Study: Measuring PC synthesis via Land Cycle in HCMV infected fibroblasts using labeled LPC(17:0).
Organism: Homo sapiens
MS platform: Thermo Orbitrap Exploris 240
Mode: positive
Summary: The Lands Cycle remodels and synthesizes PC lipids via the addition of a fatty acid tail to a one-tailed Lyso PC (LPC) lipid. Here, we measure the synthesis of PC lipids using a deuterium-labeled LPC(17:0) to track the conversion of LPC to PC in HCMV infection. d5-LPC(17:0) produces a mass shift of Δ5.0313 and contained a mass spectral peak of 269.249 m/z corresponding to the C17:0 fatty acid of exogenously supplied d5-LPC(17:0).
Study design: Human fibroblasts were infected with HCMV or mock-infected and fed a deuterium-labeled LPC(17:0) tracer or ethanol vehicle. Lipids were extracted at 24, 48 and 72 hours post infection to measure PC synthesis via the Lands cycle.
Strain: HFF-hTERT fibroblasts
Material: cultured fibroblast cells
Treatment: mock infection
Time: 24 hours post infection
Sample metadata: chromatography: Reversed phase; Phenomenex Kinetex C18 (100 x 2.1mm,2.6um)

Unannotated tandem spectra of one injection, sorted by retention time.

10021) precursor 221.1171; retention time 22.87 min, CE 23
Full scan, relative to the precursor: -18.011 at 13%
Weak, up to 10%: m/z 193.1228 91.8736
Strong, over 10%: m/z 221.1170 90.9767

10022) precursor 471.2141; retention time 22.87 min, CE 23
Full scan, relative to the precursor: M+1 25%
Strong, over 10%: m/z 471.2132 228.9652 202.0657 145.8814 266.0973 101.0560 286.3175 253.0477 197.0411 89.9321

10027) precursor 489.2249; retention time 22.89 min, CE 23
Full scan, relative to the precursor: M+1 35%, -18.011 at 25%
Weak, up to 10%: m/z 109.3730 61.6284 124.4994 54.1319 331.6957 159.1906 59.4504 129.2738 61.6421 60.7047 73.2394 68.2789 61.7498
Strong, over 10%: m/z 489.2246

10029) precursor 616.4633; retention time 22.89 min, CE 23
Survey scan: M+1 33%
Strong, over 10%: m/z 228.9724 289.8572 169.0231 527.5455

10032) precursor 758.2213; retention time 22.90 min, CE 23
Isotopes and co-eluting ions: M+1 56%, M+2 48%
Weak, up to 10%: m/z 149.0451 225.0433 295.1034
Strong, over 10%: m/z 299.0616 503.1063 429.0885 281.0504 415.0359 355.0698 359.0283 239.0953 167.0554 341.0180 221.0848

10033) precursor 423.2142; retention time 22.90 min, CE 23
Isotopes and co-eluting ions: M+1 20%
Weak, up to 10%: m/z 228.9687 51.0031 310.2101 282.3548 164.1845 137.9706 164.2105
Strong, over 10%: m/z 423.2138

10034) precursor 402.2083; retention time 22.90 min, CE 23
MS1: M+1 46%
Strong, over 10%: m/z 228.9693 120.1461 321.8521 194.8052

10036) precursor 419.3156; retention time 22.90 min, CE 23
Strong, over 10%: m/z 55.2831 247.5229 204.3471 51.5918 163.6446 59.8386 75.2597 210.7451 185.7993 95.8030 68.4051 57.6572 51.4218 84.3385

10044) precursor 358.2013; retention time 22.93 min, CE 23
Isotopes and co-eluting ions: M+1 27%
Strong, over 10%: m/z 228.9665 176.8170 145.0450 288.0085 109.8925

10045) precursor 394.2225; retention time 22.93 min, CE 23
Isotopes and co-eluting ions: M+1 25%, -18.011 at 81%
Strong, over 10%: m/z 63.2248 363.9693 52.3063 159.5512 84.4074 190.3616 79.3911 89.9795 160.2231 73.2694

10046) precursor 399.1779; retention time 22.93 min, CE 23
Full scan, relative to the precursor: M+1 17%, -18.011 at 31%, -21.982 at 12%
Weak, up to 10%: m/z 228.9670 137.0337 397.0298 330.8583
Strong, over 10%: m/z 399.1775

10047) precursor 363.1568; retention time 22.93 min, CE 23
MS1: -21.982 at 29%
Weak, up to 10%: m/z 228.9592 294.8797 273.2336
Strong, over 10%: m/z 363.1564

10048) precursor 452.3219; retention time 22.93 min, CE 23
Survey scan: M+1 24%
Strong, over 10%: m/z 202.0658 228.9664 90.1066 282.2748 126.9409

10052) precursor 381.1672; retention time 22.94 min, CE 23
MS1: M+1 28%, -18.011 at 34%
Weak, up to 10%: m/z 228.9626 56.0708 91.1166 363.6528
Strong, over 10%: m/z 381.1668

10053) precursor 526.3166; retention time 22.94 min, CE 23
Strong, over 10%: m/z 228.9626 119.0994 141.0196 524.1758 75.9303 337.8574 353.6502 76.9436 61.8954

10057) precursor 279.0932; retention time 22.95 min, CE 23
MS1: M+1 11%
Weak, up to 10%: m/z 202.0657 228.9669 102.0940 196.2362 103.8942 194.9894 271.0743 201.8943
Strong, over 10%: m/z 279.0933

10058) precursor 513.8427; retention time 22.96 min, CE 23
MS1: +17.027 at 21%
Strong, over 10%: m/z 228.9625 210.9638 383.7926 97.0428 238.2954 94.0113

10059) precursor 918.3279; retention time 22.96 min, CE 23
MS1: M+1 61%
Strong, over 10%: m/z 228.9663 328.4000 306.8167 632.4071 184.8940 220.0039 845.4675 770.4387 227.2710 230.0003 252.3024 280.7122

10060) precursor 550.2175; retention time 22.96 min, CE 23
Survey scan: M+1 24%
Strong, over 10%: m/z 118.1562 160.0054 81.0219 299.1914 94.8967 71.0992

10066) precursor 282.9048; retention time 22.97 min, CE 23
Strong, over 10%: m/z 50.6786 73.5060 187.4259 91.5255 186.3988 134.5025

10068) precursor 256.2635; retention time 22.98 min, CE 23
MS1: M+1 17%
Strong, over 10%: m/z 256.2632

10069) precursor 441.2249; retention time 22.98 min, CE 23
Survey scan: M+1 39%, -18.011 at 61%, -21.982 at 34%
Weak, up to 10%: m/z 228.9698 343.1295 374.8458 154.1962 88.9781
Strong, over 10%: m/z 441.2243

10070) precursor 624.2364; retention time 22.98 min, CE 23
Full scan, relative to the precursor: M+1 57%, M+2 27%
Strong, over 10%: m/z 228.9733 228.9590 69.8800 339.3578 169.2068

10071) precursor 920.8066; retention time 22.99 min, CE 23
Strong, over 10%: m/z 228.9626 232.8419 462.6999 342.8630 411.2769 284.3036 410.3628 190.9585

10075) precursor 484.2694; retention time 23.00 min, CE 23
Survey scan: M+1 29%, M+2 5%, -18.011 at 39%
Strong, over 10%: m/z 484.2756 228.9688 463.3744 307.7488 211.8168 76.8913

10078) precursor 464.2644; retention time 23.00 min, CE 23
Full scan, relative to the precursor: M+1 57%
Strong, over 10%: m/z 202.1384 92.8887 260.1969 271.2675 384.1867 50.9523 122.0735

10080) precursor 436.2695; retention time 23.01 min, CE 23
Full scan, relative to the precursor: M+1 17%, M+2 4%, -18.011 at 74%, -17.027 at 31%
Strong, over 10%: m/z 228.9732 228.9608 164.9209 88.9781 86.0400 192.1235 92.0436

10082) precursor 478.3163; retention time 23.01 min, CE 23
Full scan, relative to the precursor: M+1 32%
Strong, over 10%: m/z 228.9632 245.2857 258.9056 242.0920 257.2662

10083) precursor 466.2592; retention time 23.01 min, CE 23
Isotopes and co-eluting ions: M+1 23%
Strong, over 10%: m/z 228.9671 450.8752 291.2743 51.9479 254.7137

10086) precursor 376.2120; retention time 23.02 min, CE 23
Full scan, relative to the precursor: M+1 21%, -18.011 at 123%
Strong, over 10%: m/z 376.2117 102.3779 56.7608 129.6521 112.1680 149.3533 86.3047 295.1286

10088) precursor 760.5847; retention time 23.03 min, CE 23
Strong, over 10%: m/z 299.0618 431.0872 505.1058 300.0632 355.0700 281.0510 301.0593 357.0680 503.1090 417.0364 429.0886 184.0736 359.0293 228.9666

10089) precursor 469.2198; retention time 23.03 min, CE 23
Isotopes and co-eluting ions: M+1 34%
Strong, over 10%: m/z 469.2207 228.9607 88.1096 307.0240 427.7980 92.9527 440.6827 95.0647 249.3033 272.0165

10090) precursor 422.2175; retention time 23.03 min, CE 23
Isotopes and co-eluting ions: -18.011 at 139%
Strong, over 10%: m/z 210.6945 99.7628 166.3287 154.3457 250.4415 85.7628 228.9674 183.7746 65.6024 130.0579 97.7680 71.0445

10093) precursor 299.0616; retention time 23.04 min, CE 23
Strong, over 10%: m/z 225.1274 267.8767 251.9372

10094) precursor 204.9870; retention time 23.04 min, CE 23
Strong, over 10%: m/z 204.9871 64.0162 119.8888 102.8606

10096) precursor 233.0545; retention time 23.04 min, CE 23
Strong, over 10%: m/z 233.0549 52.8796 52.3476 94.3031 133.8356 210.5650 188.9908 172.7446 66.1815 68.2848

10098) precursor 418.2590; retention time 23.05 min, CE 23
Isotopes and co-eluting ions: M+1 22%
Strong, over 10%: m/z 202.0656 228.9727 221.1205 280.7197 234.0326 126.1089 70.0423 275.9375 71.0485

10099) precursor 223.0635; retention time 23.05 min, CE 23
Strong, over 10%: m/z 223.0636 65.0718 100.9804

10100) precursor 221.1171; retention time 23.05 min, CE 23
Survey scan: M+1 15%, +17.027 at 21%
Weak, up to 10%: m/z 56.9825 189.1872 97.0679 188.8753
Strong, over 10%: m/z 221.1172 90.9768

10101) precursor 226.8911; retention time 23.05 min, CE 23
Strong, over 10%: m/z 202.0890 226.8903 147.9787 59.0814 201.8686 103.9031

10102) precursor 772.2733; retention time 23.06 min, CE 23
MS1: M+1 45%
Strong, over 10%: m/z 202.0780 589.9352 714.3327 547.7633 508.4040 80.9481 306.7307 190.1850

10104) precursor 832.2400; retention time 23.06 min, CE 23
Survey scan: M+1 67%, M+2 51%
Weak, up to 10%: m/z 221.0853 359.0273 759.0609 796.4474 117.8866 341.0158
Strong, over 10%: m/z 355.0695 202.0777 299.0626 239.0953 429.0903 415.0363 228.9666 281.0517

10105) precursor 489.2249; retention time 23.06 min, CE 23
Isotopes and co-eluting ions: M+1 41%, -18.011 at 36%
Weak, up to 10%: m/z 400.9868 149.9771 129.9019 341.9916 52.9677 203.0816 245.9140 308.3425 358.0301 428.7561
Strong, over 10%: m/z 489.2249 202.0777 228.9700

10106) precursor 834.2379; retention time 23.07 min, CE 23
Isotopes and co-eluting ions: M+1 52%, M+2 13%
Strong, over 10%: m/z 202.0775 357.0684 355.0706 299.0620 747.4858 356.0692 687.7616 221.0847 731.3135 717.1843 410.8216 410.7873 145.9667 217.9614

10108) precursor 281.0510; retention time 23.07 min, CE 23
Strong, over 10%: m/z 202.0779 281.0506 113.1204 131.0511

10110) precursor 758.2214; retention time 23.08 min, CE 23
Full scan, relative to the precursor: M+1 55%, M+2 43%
Strong, over 10%: m/z 299.0614 429.0877 503.1076 355.0699 415.0364 281.0508 202.0780 359.0283 239.0953 221.0851 225.0433 341.0179 149.0452 295.1029

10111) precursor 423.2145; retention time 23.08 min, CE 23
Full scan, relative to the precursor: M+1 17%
Weak, up to 10%: m/z 152.1369 70.9857 87.9818 203.0829 279.1919 256.1911 228.9638 79.0821
Strong, over 10%: m/z 423.2142 202.0776

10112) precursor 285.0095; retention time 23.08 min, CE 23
Strong, over 10%: m/z 202.0777 228.9664 75.0251 214.8450 124.0288 255.9066 90.0605

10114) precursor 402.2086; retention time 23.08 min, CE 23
Strong, over 10%: m/z 202.0777 145.9818 67.9223 208.8369

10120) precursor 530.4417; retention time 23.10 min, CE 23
Strong, over 10%: m/z 202.0776 88.9781 484.1324 408.1109 216.8319 92.0861 228.9656 190.2305

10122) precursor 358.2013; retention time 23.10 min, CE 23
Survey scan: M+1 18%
Strong, over 10%: m/z 228.9718 309.3279 76.0798 281.1048 102.0165 148.0676 358.2012 120.9774

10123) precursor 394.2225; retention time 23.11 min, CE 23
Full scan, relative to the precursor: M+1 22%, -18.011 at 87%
Strong, over 10%: m/z 228.9618 388.4175 107.8447 149.9349 77.0020

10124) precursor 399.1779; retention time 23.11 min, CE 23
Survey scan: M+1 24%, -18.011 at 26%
Weak, up to 10%: m/z 228.9706 134.8557 88.9784 155.8093 304.2397
Strong, over 10%: m/z 399.1776

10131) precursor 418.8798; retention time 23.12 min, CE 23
Strong, over 10%: m/z 228.9715 151.5440 55.4599 130.6753 66.7586 293.6185 123.4895 60.1830 144.9906 53.5510 161.6231 52.4491 54.4425 64.5091

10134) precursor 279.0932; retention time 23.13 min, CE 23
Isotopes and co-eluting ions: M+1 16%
Weak, up to 10%: m/z 228.9604 228.9724 153.9251 87.8872 94.0368 252.2280 95.9025
Strong, over 10%: m/z 279.0933

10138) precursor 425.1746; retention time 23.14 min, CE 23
Strong, over 10%: m/z 425.1760 61.0227 316.0380 143.9607 243.7519

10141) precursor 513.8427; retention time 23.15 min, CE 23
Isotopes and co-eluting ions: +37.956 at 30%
Strong, over 10%: m/z 143.8836 200.0010 254.1373 380.0542 423.7091 214.0888

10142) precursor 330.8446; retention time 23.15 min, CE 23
Strong, over 10%: m/z 228.9644 202.0890 161.1180 179.7854

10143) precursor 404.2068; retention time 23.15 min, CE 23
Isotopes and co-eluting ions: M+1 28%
Strong, over 10%: m/z 228.9692 80.0169 206.0756 170.8719 106.0392 308.2096 140.1807 359.2287

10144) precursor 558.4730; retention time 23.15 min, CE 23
Strong, over 10%: m/z 283.9628 90.0739 148.1032 150.1602 197.0464 211.0763 228.9738 152.9465 69.9308

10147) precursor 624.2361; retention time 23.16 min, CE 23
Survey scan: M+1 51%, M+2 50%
Strong, over 10%: m/z 443.9507 150.9745 520.8597 599.9080 75.8845 86.9333 83.8699

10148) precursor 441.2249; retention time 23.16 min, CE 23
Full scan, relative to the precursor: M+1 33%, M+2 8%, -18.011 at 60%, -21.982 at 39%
Weak, up to 10%: m/z 92.0701 108.0841 78.9819 182.0649
Strong, over 10%: m/z 441.2246

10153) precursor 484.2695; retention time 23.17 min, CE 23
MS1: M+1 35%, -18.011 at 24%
Strong, over 10%: m/z 484.2748 229.2453 228.9609 64.8821 51.9272 154.9048

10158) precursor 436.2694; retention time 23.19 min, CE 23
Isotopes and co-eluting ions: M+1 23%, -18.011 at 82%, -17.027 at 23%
Strong, over 10%: m/z 228.9675 202.0657 421.3183 165.8988 81.0890 135.1116 317.8577 236.7377

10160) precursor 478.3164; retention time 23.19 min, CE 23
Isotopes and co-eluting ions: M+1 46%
Strong, over 10%: m/z 228.9630 216.7962 72.0869 61.9100 172.1643 166.8893

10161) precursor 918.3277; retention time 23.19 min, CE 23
Strong, over 10%: m/z 228.9699 744.2973 176.1172 839.9105 907.0532 866.8952 393.0497 202.9996

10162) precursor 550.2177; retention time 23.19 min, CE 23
Strong, over 10%: m/z 112.1506 72.9774 547.3857 222.0610 96.9589 75.9593

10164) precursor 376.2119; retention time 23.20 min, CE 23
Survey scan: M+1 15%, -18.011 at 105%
Strong, over 10%: m/z 88.9783 141.8691 165.0824 368.9291 96.8621

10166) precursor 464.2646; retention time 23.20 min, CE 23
Strong, over 10%: m/z 228.9606 266.9944 211.1276 457.0190 291.3646 135.0795 216.9335 146.8413 137.8586

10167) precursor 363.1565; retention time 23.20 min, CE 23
Strong, over 10%: m/z 363.1565 178.8194 233.0551 262.7224 115.8778 228.9757 289.9408 138.9933 87.0553 351.8959

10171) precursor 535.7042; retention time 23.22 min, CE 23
Strong, over 10%: m/z 228.9728 127.9477 228.9609 269.0732 326.1722 146.1588

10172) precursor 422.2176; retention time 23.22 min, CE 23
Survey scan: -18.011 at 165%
Strong, over 10%: m/z 171.3970 131.4160 134.8779 154.5421 146.4312 184.1613 172.8768 144.4793 79.4766 59.5774 63.1262 59.7762 64.3824

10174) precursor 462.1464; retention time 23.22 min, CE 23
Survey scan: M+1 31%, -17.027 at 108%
Strong, over 10%: m/z 240.0491 64.0528 57.0556 307.8624 192.2480

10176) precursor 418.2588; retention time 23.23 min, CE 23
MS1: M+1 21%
Strong, over 10%: m/z 228.9636 59.0779 296.7299 224.1892 72.9990 391.9564 313.3906 157.1369 62.8865

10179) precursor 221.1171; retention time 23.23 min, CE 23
Weak, up to 10%: m/z 50.2296 61.9402 90.8378 57.4360 126.5621 133.4433
Strong, over 10%: m/z 221.1171 90.9765

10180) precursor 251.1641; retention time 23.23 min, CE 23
Strong, over 10%: m/z 251.1625 135.0808 117.0910 228.9632 242.2798 204.9376 203.1880 122.0782

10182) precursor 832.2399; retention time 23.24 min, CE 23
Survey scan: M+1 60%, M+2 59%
Weak, up to 10%: m/z 359.0268 471.7543 149.0454 668.9207 757.6957 92.9354 472.1960
Strong, over 10%: m/z 355.0703 299.0621 415.0362 429.0888 239.0950 281.0530 228.9621

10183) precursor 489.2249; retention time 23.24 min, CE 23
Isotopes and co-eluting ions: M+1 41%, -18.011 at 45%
Weak, up to 10%: m/z 418.9945 56.9976 105.8494
Strong, over 10%: m/z 489.2242

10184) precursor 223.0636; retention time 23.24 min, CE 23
Strong, over 10%: m/z 223.0633 202.0657 106.1380 176.8185 166.9424 50.9258 153.8028

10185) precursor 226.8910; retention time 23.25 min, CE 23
Strong, over 10%: m/z 226.8915 95.9301 210.1855 68.9066 100.0570 90.9905

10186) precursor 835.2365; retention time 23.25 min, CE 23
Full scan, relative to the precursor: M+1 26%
Strong, over 10%: m/z 355.0709 683.1161 763.9063 170.8631 134.8388 266.1235 107.9669 779.1377 417.0355 727.7003 127.0232

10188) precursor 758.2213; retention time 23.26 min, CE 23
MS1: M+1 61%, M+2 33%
Strong, over 10%: m/z 299.0615 429.0880 503.1082 415.0358 355.0694 359.0284 281.0504 149.0452 239.0954 221.0851 295.1036 341.0184 167.0552 225.0435

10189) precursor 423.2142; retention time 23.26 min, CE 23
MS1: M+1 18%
Weak, up to 10%: m/z 212.4690 60.1230 154.0898 122.7369 92.3829 170.5491 88.6456 77.8618 91.4757 78.3384 54.1634 73.1375 60.7365
Strong, over 10%: m/z 423.2137

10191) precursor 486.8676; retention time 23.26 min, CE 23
Strong, over 10%: m/z 54.9439 469.1859 81.8714 307.3015 64.0901 179.1607

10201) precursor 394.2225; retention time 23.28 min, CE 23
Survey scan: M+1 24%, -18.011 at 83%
Strong, over 10%: m/z 228.9631 88.9785 360.4116 168.9835 60.9098 315.9106 101.0222

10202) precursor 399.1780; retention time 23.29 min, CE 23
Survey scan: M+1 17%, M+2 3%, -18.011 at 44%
Weak, up to 10%: m/z 228.9674 396.8641 90.9770 89.9969 69.8817
Strong, over 10%: m/z 399.1775

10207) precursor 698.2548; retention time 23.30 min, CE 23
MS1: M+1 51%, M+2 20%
Strong, over 10%: m/z 313.7677 221.0833 88.9781 139.8336 125.1681

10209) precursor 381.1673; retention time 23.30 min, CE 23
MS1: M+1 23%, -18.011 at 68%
Weak, up to 10%: m/z 228.9634 202.0888 309.9444 322.1074 138.8179 330.0213 65.9091 315.1605
Strong, over 10%: m/z 381.1671

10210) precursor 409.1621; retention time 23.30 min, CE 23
Strong, over 10%: m/z 409.1621 98.0657 367.0021 84.9007 63.9881

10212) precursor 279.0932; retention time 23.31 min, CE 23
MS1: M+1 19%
Weak, up to 10%: m/z 202.0657 228.9652 226.8050 93.9349 196.1031 131.0270
Strong, over 10%: m/z 279.0933

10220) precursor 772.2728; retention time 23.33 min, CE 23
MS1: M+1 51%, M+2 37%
Strong, over 10%: m/z 202.0778 228.9612 107.9668 104.8881 477.2951 323.0858 158.8310 270.7043
